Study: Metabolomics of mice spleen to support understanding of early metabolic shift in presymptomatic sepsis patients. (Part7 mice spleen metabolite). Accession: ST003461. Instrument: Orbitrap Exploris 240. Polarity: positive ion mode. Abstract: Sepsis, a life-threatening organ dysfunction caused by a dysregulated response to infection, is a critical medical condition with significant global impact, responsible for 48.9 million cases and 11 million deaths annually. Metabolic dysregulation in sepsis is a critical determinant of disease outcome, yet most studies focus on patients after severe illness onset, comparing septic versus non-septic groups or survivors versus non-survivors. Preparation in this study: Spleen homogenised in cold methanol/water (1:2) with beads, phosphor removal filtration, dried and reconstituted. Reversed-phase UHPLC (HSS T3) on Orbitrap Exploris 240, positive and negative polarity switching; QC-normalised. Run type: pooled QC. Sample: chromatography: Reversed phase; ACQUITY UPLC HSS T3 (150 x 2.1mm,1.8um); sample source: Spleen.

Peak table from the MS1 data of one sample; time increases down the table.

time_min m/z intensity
1.86 540.835 5.7e5
1.86 145.061 3.9e5
1.86 461.283 3.3e5
1.87 287.117 8.0e5
1.88 265.112 2.7e6
1.88 80.049 1.5e6
1.88 222.112 1.0e6
1.88 289.187 9.8e5
1.88 122.071 4.4e5
1.88 374.215 2.9e5
1.89 207.098 2.7e6
1.89 245.113 1.4e6
1.89 255.145 8.5e5
1.89 189.087 7.6e5
1.89 120.066 3.4e5
1.89 256.275 3.2e5
1.90 214.640 1.2e6
1.90 417.198 7.7e5
1.90 180.069 5.3e5
1.90 262.122 3.6e5
1.90 285.119 3.5e5
1.90 305.043 3.4e5
1.91 74.060 9.6e5
1.91 84.044 5.4e5
1.91 369.250 3.9e5
1.91 185.128 3.7e5
1.91 132.958 3.0e5
1.91 369.710 2.8e5
1.91 227.100 2.7e5
1.93 284.135 8.7e5
1.94 130.050 2.9e6
1.94 84.044 1.2e6
1.94 145.050 7.6e5
1.95 251.671 4.4e5
1.96 246.181 2.8e6
1.96 173.092 1.4e6
1.96 375.199 2.9e5
1.96 331.209 2.8e5
1.97 234.108 2.5e6
1.97 276.166 9.5e5
1.97 217.082 4.5e5
1.98 217.068 1.9e6
1.98 212.113 1.1e6
1.98 118.086 1.0e6
1.98 260.172 5.7e5
1.98 203.103 5.2e5
1.98 205.082 5.1e5
1.98 180.087 3.1e5
1.98 187.071 2.9e5
1.98 223.148 2.8e5
2.00 85.028 4.3e5
2.00 163.060 3.5e5
2.01 272.172 1.5e6
2.01 235.092 4.3e5
2.01 69.045 3.1e5
2.02 256.090 5.6e5
2.02 145.061 3.9e5
2.02 130.086 3.1e5
2.05 317.193 3.3e5
2.05 388.231 3.2e5
2.07 102.055 7.9e5
2.07 251.070 5.5e5
2.07 318.177 3.1e5
2.08 84.044 1.4e6
2.08 262.176 3.0e5
2.09 391.182 4.2e5
2.10 190.964 6.0e5
2.13 264.101 9.3e5
2.13 417.246 2.7e5
2.15 101.060 1.6e6
2.16 147.076 3.8e5
2.17 230.113 8.2e5
2.19 189.123 1.9e6
2.19 348.151 3.9e5
2.21 201.123 8.5e5
2.21 72.081 6.0e5
2.21 120.065 3.1e5
2.21 241.116 2.7e5
2.23 246.156 2.5e6
2.25 112.051 7.7e5
2.25 69.045 3.4e5
2.26 118.086 9.0e5
2.26 457.169 2.7e5
2.30 158.118 3.4e5
2.33 102.055 3.6e5
2.34 353.029 6.1e5
2.34 249.983 5.5e5
2.34 461.225 3.4e5
2.34 352.021 3.2e5
2.35 278.153 7.7e5
2.39 231.116 5.0e5
2.41 274.187 1.4e6
2.41 237.090 4.7e5
2.43 117.959 1.6e6
2.43 89.964 6.6e5
2.44 73.969 4.0e5
2.45 289.187 1.8e6
2.45 303.177 6.7e5
2.47 145.049 1.5e6
2.47 85.028 1.4e6
2.47 205.121 5.0e5
2.47 231.097 3.0e5
2.48 308.091 2.9e6
2.48 242.186 2.7e5
2.49 85.028 1.0e6
2.49 90.055 5.6e5
2.49 183.074 3.5e5
2.51 218.113 6.8e5
2.53 227.102 5.3e5
2.53 244.129 4.3e5
2.53 226.118 3.9e5
2.53 287.117 3.2e5
2.55 118.086 9.5e5
2.57 276.167 7.9e5
2.58 80.049 4.3e5
2.60 120.065 2.6e6
2.60 173.092 1.8e6
2.60 213.085 5.7e5
2.61 200.103 2.3e6
2.62 201.087 2.0e6
2.64 84.044 8.8e5
2.64 240.095 3.1e5
2.66 370.172 5.8e5
2.69 306.159 2.8e6
2.71 275.135 5.2e5
2.77 118.086 8.8e5
2.81 235.092 3.7e5
2.82 118.086 9.3e5
2.88 248.124 2.0e6
2.89 231.098 3.5e5
2.89 230.113 3.4e5
2.93 324.167 6.4e5
2.94 117.959 1.6e6
2.94 89.964 7.6e5
2.94 135.969 3.9e5
2.96 310.176 7.7e5
2.97 215.648 5.9e5
2.98 265.085 2.8e5
3.02 262.176 1.6e6
3.02 262.140 1.5e6
3.02 187.108 4.5e5
3.02 166.086 3.3e5
3.04 319.140 5.2e5
3.07 72.081 1.1e6
3.09 72.081 1.5e6
3.11 204.087 7.2e5
3.11 186.076 2.9e5
3.13 349.208 1.7e6
3.14 173.092 3.5e5
3.18 212.113 4.3e5
3.18 163.060 2.8e5
3.20 118.086 8.9e5
3.20 275.135 4.8e5
3.25 290.171 1.2e6
3.29 221.113 9.6e5
3.29 203.103 5.2e5
3.30 191.103 2.5e6
3.30 173.092 3.0e5
3.30 74.060 2.8e5
3.32 330.693 3.2e5
3.35 278.117 7.5e5
3.36 266.075 5.7e5
3.36 549.100 3.1e5
3.38 251.106 6.1e5
3.39 113.054 4.6e5
3.42 118.086 8.8e5
3.48 89.964 6.9e5
3.49 240.095 3.4e5
3.51 246.145 1.2e6
3.52 304.162 1.7e6
3.54 118.086 8.5e5
3.54 201.087 6.4e5
3.54 152.057 4.8e5
3.56 72.081 1.2e6
3.56 205.118 9.4e5
3.62 221.113 2.2e6
3.62 203.103 3.9e5
3.67 118.086 8.6e5
3.67 136.062 4.0e5
3.69 89.964 7.4e5
3.69 248.124 4.0e5
3.69 264.873 2.8e5
3.70 317.193 2.8e5
3.77 186.058 2.9e5
3.84 232.027 5.9e5
3.84 69.070 4.3e5
3.84 447.202 2.9e5
3.86 116.107 1.2e6
4.00 375.235 4.0e5
4.01 141.158 6.4e5
4.01 296.124 3.2e5
4.02 242.089 4.0e5
4.04 118.086 1.4e6
4.04 104.071 4.6e5
4.04 143.118 3.0e5
4.05 191.103 2.8e6
4.05 141.158 1.2e6
4.05 95.153 7.2e5
4.07 104.071 4.3e5
4.08 273.101 3.3e5
4.10 260.172 1.3e6
4.12 117.959 1.6e6
4.12 86.096 1.1e6
4.12 150.055 5.5e5
4.12 168.066 5.5e5
4.12 69.045 4.1e5
4.16 219.098 5.9e5
4.16 73.969 3.4e5
4.18 161.092 4.0e5
4.18 502.130 3.3e5
4.19 232.027 1.5e6
4.19 448.210 1.1e6
4.19 317.116 9.4e5
4.19 363.121 5.9e5
4.19 578.297 5.6e5
4.19 763.311 4.5e5
4.19 475.169 3.1e5
4.19 474.666 2.9e5
4.19 154.084 2.8e5
4.20 87.100 1.5e6
4.20 447.202 8.0e5
4.20 894.406 3.4e5
4.21 345.224 8.4e5
4.23 221.095 7.4e5
4.23 237.090 7.4e5
4.25 222.112 2.8e6
4.25 347.204 3.7e5
4.26 143.082 1.4e6
4.26 423.233 9.4e5
4.26 254.111 3.5e5
4.27 484.324 5.7e5
4.27 74.096 3.9e5
4.28 90.055 1.1e6
4.28 268.140 7.0e5
4.28 138.043 6.8e5
4.28 335.006 3.0e5
4.28 355.173 2.7e5
4.29 295.066 1.9e6
4.29 411.899 1.7e6
4.29 617.344 9.3e5
4.29 132.066 5.3e5
4.30 273.084 2.9e6
4.30 295.187 1.4e6
4.30 357.893 9.2e5
4.30 175.002 5.1e5
4.30 236.971 3.6e5
4.30 208.640 3.3e5
4.30 589.367 3.1e5
4.31 80.049 2.6e6
4.31 400.579 1.9e6
4.31 215.103 6.4e5
4.33 219.098 1.5e6
4.33 409.677 4.6e5
4.33 441.626 4.5e5
4.34 395.907 7.8e5
4.34 641.414 6.3e5
4.34 481.312 4.8e5
4.34 481.563 4.1e5
4.35 631.410 8.2e5
4.35 550.690 6.4e5
4.35 474.060 6.2e5
4.35 473.810 5.1e5
4.35 463.233 3.5e5
4.35 193.064 3.2e5
4.36 310.151 7.0e5
4.36 315.203 2.8e5
4.37 345.250 8.5e5
4.37 417.209 7.1e5
4.37 319.140 6.4e5
4.37 167.091 6.2e5
4.37 189.073 4.8e5
4.37 146.118 4.4e5
4.37 416.905 2.9e5
4.38 397.256 1.2e6
4.38 199.131 7.9e5
4.38 190.618 6.1e5
4.38 629.798 5.6e5
4.38 152.107 5.2e5
4.38 251.166 4.9e5
4.38 629.598 3.3e5
4.38 629.998 3.3e5
4.38 786.995 2.8e5
4.39 619.146 6.5e5
4.39 619.397 5.0e5
4.39 495.518 4.7e5
4.39 618.896 3.9e5
4.39 89.964 3.8e5
4.39 495.318 3.6e5
4.39 495.719 2.8e5
4.41 246.145 1.2e6
4.41 477.170 1.2e6
4.41 250.080 1.0e6
4.41 317.218 9.8e5
4.41 274.187 9.3e5
4.41 288.167 7.9e5
4.41 226.082 7.0e5
4.41 247.075 6.4e5
4.41 445.720 3.4e5
4.41 473.235 3.3e5
4.41 229.118 3.2e5
4.41 113.048 3.0e5
4.41 319.059 2.9e5
4.42 347.229 1.4e6
4.42 269.113 1.2e6
4.42 403.230 8.5e5
4.42 507.991 6.8e5
4.42 329.722 6.2e5
4.42 491.192 6.0e5
4.42 201.123 4.9e5
4.42 604.178 4.4e5
4.42 444.209 3.6e5
4.42 286.083 3.5e5
4.42 754.973 3.2e5
4.42 604.379 3.0e5
4.43 86.096 2.5e6
4.43 584.294 1.4e6
4.43 123.044 9.1e5
4.43 147.044 7.4e5
4.43 282.006 6.3e5
4.43 252.150 5.2e5
4.43 119.049 4.6e5
4.43 744.256 3.0e5
4.43 204.063 2.9e5
4.43 620.213 2.7e5
4.44 383.204 2.6e6
4.44 315.194 1.8e6
4.44 590.370 1.5e6
4.44 272.124 1.1e6
4.44 587.123 9.1e5
4.44 271.140 6.7e5
4.44 586.872 6.3e5
4.44 602.844 6.2e5
4.44 472.288 5.5e5
4.44 279.677 5.1e5
4.44 227.102 5.0e5
4.44 331.234 4.9e5
4.44 641.887 4.6e5
4.44 388.255 4.6e5
4.44 641.720 4.1e5
4.44 402.232 4.1e5
4.44 770.264 3.1e5
4.44 223.075 3.1e5
4.44 116.071 3.1e5
4.45 187.108 2.5e6
4.45 134.081 8.5e5
4.45 393.915 7.7e5
4.45 361.245 6.7e5
4.45 491.905 6.0e5
4.45 629.791 5.6e5
4.45 465.280 5.4e5
4.45 629.991 4.6e5
4.45 737.353 4.4e5
4.45 144.066 3.8e5
4.45 629.591 3.6e5
4.45 665.913 3.4e5
4.45 491.570 3.0e5
4.45 630.193 3.0e5
4.45 469.900 2.9e5
4.45 469.699 2.9e5
4.45 787.234 2.8e5
4.45 786.987 2.8e5
4.46 328.169 2.8e6
4.46 258.181 1.6e6
4.46 233.113 1.2e6
4.46 158.154 1.1e6
4.46 310.522 9.8e5
4.46 655.331 4.5e5
4.46 388.231 2.8e5
4.46 619.384 2.8e5
4.46 159.076 2.7e5
4.47 104.053 2.1e6
4.47 345.224 1.7e6
4.47 219.098 1.2e6
4.47 331.209 8.8e5
4.47 276.119 7.5e5
4.47 614.252 4.1e5
4.47 716.460 4.0e5
4.47 614.109 4.0e5
4.47 614.395 3.3e5
4.47 716.626 2.7e5
4.48 222.656 4.3e5
4.48 258.108 4.1e5
4.48 258.095 3.7e5
4.48 675.023 3.3e5
4.48 636.913 3.2e5
4.48 637.164 2.8e5
4.49 404.250 1.6e6
4.49 204.087 1.5e6
4.49 236.113 1.1e6
4.49 337.713 7.9e5
4.49 186.076 5.6e5
4.49 675.424 5.2e5
4.49 389.240 4.7e5
4.49 562.854 4.4e5
4.49 457.277 3.4e5
4.51 213.123 2.0e6
4.51 260.197 1.1e6
4.51 356.193 7.7e5
4.51 186.124 4.4e5
4.52 307.083 2.2e6
